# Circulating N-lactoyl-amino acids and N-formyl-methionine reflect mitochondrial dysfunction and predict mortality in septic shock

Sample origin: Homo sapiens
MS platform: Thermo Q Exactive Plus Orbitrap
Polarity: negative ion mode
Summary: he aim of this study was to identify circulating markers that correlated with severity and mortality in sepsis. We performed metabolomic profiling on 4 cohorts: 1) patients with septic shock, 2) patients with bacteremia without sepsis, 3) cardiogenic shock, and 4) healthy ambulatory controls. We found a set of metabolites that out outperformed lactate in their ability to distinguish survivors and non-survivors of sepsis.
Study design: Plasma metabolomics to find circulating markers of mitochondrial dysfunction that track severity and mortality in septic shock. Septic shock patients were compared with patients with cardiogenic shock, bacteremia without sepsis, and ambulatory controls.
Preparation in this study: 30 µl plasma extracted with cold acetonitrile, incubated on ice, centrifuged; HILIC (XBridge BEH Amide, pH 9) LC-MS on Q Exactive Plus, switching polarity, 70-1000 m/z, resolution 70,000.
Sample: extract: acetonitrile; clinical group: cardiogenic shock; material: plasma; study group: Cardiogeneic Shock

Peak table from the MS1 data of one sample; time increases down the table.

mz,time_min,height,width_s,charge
570.342,2.74,7.2e4,21,-
345.094,2.74,7.0e4,10,-
317.099,2.74,6.8e4,9,-
484.284,2.74,4.2e4,14,-
348.104,2.74,4.2e4,7,-
558.305,2.74,4.1e4,6,-
143.108,2.76,8.0e5,14,1
257.078,2.76,7.2e5,11,1
200.017,2.76,4.5e5,14,-
197.007,2.76,3.5e5,16,-
165.092,2.76,1.8e5,23,-
243.105,2.76,1.4e5,12,-
197.022,2.76,1.3e5,9,-
130.011,2.76,9.7e4,21,-
218.989,2.76,9.3e4,11,-
102.038,2.76,6.7e4,127,-
117.064,2.76,5.9e4,22,-
174.023,2.76,4.8e4,22,-
184.098,2.76,4.0e4,15,-
225.009,2.76,3.8e4,14,-
493.245,2.78,2.0e5,34,1
221.067,2.78,1.7e5,16,-
167.066,2.78,1.6e5,16,-
203.027,2.78,1.3e5,16,-
203.042,2.78,1.1e5,10,-
221.999,2.78,8.2e4,16,-
117.041,2.78,7.9e4,15,-
511.303,2.78,6.7e4,10,-
199.038,2.78,6.4e4,11,-
215.991,2.78,3.9e4,11,-
398.105,2.78,3.8e4,17,-
425.122,2.78,3.7e4,12,-
258.992,2.78,3.6e4,6,-
129.019,2.81,4.7e5,5,-
117.097,2.81,3.4e5,20,-
117.013,2.81,3.3e5,9,-
320.074,2.81,3.0e5,9,-
133.051,2.81,2.2e5,27,-
127.001,2.81,1.8e5,28,-
229.002,2.81,8.5e4,23,-
477.214,2.81,8.1e4,40,-
144.967,2.81,6.4e4,16,-
242.109,2.81,4.5e4,10,-
817.579,2.81,4.1e4,22,-
147.978,2.81,4.0e4,15,-
212.981,2.81,3.8e4,12,-
119.068,2.81,3.8e4,20,-
281.089,2.81,3.6e4,21,-
227.054,2.83,1.8e5,16,-
128.035,2.83,1.6e5,27,-
230.064,2.83,1.2e5,15,-
117.070,2.83,8.7e4,16,-
155.071,2.83,6.0e4,36,-
210.089,2.83,4.0e4,10,-
436.136,2.85,6.3e5,7,1
117.060,2.85,4.5e5,23,-
117.015,2.85,3.1e5,5,-
117.099,2.85,2.8e5,7,-
87.037,2.85,1.1e5,11,-
89.991,2.85,8.2e4,10,-
163.061,2.85,5.2e4,12,-
340.104,2.85,4.2e4,6,-
235.119,2.85,4.0e4,16,-
318.096,2.87,6.1e4,13,-
310.031,2.87,4.1e4,16,-
357.110,2.89,3.6e5,12,1
263.029,2.89,3.5e5,18,-
178.043,2.89,3.2e5,15,-
178.129,2.89,1.8e5,7,-
177.971,2.89,1.7e5,6,-
179.048,2.89,1.7e5,13,-
277.976,2.89,1.3e5,15,-
178.041,2.89,1.2e5,16,-
135.065,2.89,1.1e5,17,-
262.033,2.89,6.2e4,18,-
240.026,2.89,5.9e4,18,-
178.078,2.89,5.1e4,10,-
261.074,2.89,4.7e4,22,-
178.036,2.89,4.1e4,9,-
295.808,2.89,4.0e4,38,-
290.071,2.89,3.8e4,17,-
379.091,2.91,3.5e5,12,1
288.049,2.91,2.1e5,12,1
95.025,2.91,2.0e5,132,-
117.042,2.91,7.8e4,16,-
90.022,2.91,7.6e4,9,-
118.062,2.91,4.2e4,21,-
401.073,2.91,3.9e4,6,-
649.347,2.91,3.7e4,13,-
200.033,2.93,4.6e5,20,1
186.041,2.93,2.6e5,17,-
217.089,2.93,2.4e5,10,-
199.059,2.93,1.8e5,21,-
291.059,2.93,1.4e5,11,-
117.063,2.93,9.8e4,23,-
117.071,2.93,8.2e4,9,-
216.092,2.93,5.7e4,9,-
264.032,2.95,4.7e4,15,-
347.084,2.95,3.9e4,9,-
120.057,2.95,3.7e4,27,-
178.132,2.97,1.3e5,15,-
151.061,2.99,4.4e5,11,1
341.110,2.99,1.2e5,11,-
320.066,2.99,9.4e4,26,-
152.047,2.99,5.7e4,12,-
91.040,2.99,4.0e4,10,-
284.089,3.01,5.5e5,12,1
382.091,3.01,1.7e5,11,1
260.054,3.01,1.7e5,20,1
360.109,3.01,1.6e5,10,1
149.047,3.01,1.6e5,11,-
463.147,3.01,1.4e5,11,1
317.066,3.01,1.1e5,10,-
460.148,3.01,8.2e4,11,-
466.147,3.01,6.8e4,9,-
300.040,3.01,6.6e4,42,-
757.272,3.01,4.5e4,19,1
285.036,3.01,3.6e4,7,-
117.052,3.03,1.2e5,8,-
663.231,3.03,5.7e4,18,-
295.140,3.03,3.9e4,10,-
73.030,3.05,5.4e5,38,-
147.066,3.05,2.8e5,16,-
124.002,3.05,1.7e5,80,-
370.135,3.05,3.9e4,20,-
161.046,3.07,3.1e5,43,-
385.091,3.07,1.6e5,10,1
263.054,3.07,1.4e5,11,-
203.033,3.07,1.3e5,9,-
266.028,3.07,1.3e5,11,-
146.966,3.07,1.2e5,16,-
401.064,3.07,5.1e4,7,-
275.997,3.07,3.7e4,11,-
176.984,3.07,3.7e4,12,-
156.991,3.09,2.8e5,102,-
91.030,3.09,2.4e5,25,-
157.013,3.09,1.3e5,5,-
135.012,3.09,1.0e5,10,-
262.000,3.09,4.5e4,15,-
422.121,3.11,3.6e5,5,-
159.103,3.11,3.4e5,18,-
236.010,3.11,3.4e5,19,-
141.092,3.11,3.2e5,13,-
306.058,3.11,2.4e5,8,1
221.067,3.11,1.7e5,8,-
192.990,3.11,1.1e5,10,-
238.007,3.11,1.1e5,21,-
421.093,3.11,5.8e4,5,-
239.009,3.13,3.7e5,6,-
119.947,3.13,1.1e5,6,-
135.067,3.15,1.3e5,8,-
241.006,3.15,1.0e5,5,-
106.041,3.15,7.8e4,32,-
425.121,3.17,3.2e5,8,1
186.056,3.17,3.0e5,11,-
201.027,3.17,2.4e5,16,-
142.066,3.17,1.7e5,12,-
220.065,3.17,1.6e5,7,-
158.021,3.17,1.6e5,14,-
195.087,3.17,1.1e5,8,-
717.279,3.17,1.0e5,6,-
303.083,3.17,9.3e4,11,-
443.075,3.17,7.8e4,5,-
215.015,3.17,6.1e4,13,-
763.319,3.17,6.1e4,8,-
226.049,3.17,4.1e4,8,-
581.241,3.19,8.1e5,30,1
85.030,3.19,4.9e5,13,-
288.922,3.19,4.8e5,9,-
286.925,3.19,4.8e5,8,-
92.026,3.19,2.5e5,13,-
250.949,3.19,2.3e5,8,-
110.025,3.19,2.0e5,12,-
290.919,3.19,1.8e5,9,-
617.218,3.19,1.8e5,12,1
252.946,3.19,1.6e5,7,-
136.028,3.19,1.6e5,8,-
112.046,3.19,1.5e5,10,-
381.064,3.19,1.4e5,5,-
256.138,3.19,1.4e5,14,-
147.030,3.19,1.3e5,12,-
245.139,3.19,1.0e5,14,-
529.221,3.19,1.0e5,6,-
122.976,3.19,9.4e4,11,-
211.098,3.19,7.7e4,11,-
331.116,3.19,7.5e4,6,-
267.135,3.19,6.7e4,14,-
266.104,3.19,6.4e4,5,-
281.114,3.19,6.2e4,6,-
309.102,3.19,5.8e4,24,-
615.201,3.19,5.5e4,9,-
375.143,3.19,4.6e4,9,-
337.041,3.19,4.5e4,5,-
302.899,3.19,4.2e4,5,-
384.276,3.19,3.6e4,6,-
144.045,3.21,7.3e5,8,-
152.884,3.21,6.2e5,12,-
294.993,3.21,4.0e5,13,-
135.895,3.21,3.2e5,16,-
315.164,3.21,2.0e5,9,-
